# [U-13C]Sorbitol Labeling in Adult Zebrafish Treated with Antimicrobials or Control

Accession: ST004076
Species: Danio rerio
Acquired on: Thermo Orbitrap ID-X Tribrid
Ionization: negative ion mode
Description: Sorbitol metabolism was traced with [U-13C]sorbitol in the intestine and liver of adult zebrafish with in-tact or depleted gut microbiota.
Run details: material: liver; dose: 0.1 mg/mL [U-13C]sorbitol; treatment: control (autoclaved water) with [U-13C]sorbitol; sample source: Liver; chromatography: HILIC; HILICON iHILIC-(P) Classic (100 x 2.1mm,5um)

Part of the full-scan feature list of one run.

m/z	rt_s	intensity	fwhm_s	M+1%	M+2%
218.006	134	2.9e3	11	-	-
112.983	135	5.1e3	3	-	-
112.989	135	4.1e3	3	-	-
157.087	135	7.4e4	7	7	-
351.221	135	8.9e3	20	-	-
871.691	135	5.9e3	7	-	-
799.597	136	8.9e3	3	-	-
441.224	136	7.8e3	20	-	-
390.294	136	7.6e3	21	-	-
193.083	136	6.9e3	5	-	-
156.006	136	5.9e3	7	-	-
201.114	136	3.1e3	3	-	-
109.041	136	3.0e3	5	-	-
173.083	136	4.9e3	3	-	-
421.226	136	3.8e3	2	-	-
307.166	136	3.5e3	18	-	-
341.270	136	3.1e3	21	-	-
761.581	137	6.4e4	2	40	12
834.529	137	1.0e5	4	61	-
311.169	137	7.9e4	18	-	-
555.349	137	6.9e4	1	-	-
513.289	137	6.5e4	3	-	-
501.288	137	5.0e4	3	-	-
117.929	137	4.2e4	3	-	-
73.029	138	6.8e4	2	-	-
112.052	138	4.1e4	4	-	-
116.072	138	3.8e4	3	-	-
545.314	138	9.3e4	3	-	-
162.982	138	8.9e4	7	-	-
173.118	138	7.8e4	3	-	-
125.899	138	7.3e4	3	-	-
806.497	138	7.0e4	4	-	-
103.957	138	6.9e4	2	-	-
127.897	138	6.7e4	3	-	-
159.103	138	5.0e4	7	-	-
143.108	138	4.4e4	3	-	-
159.066	138	4.3e4	4	-	-
227.129	138	4.0e4	3	-	-
545.279	139	1.1e5	3	44	-
130.931	139	9.9e4	2	-	-
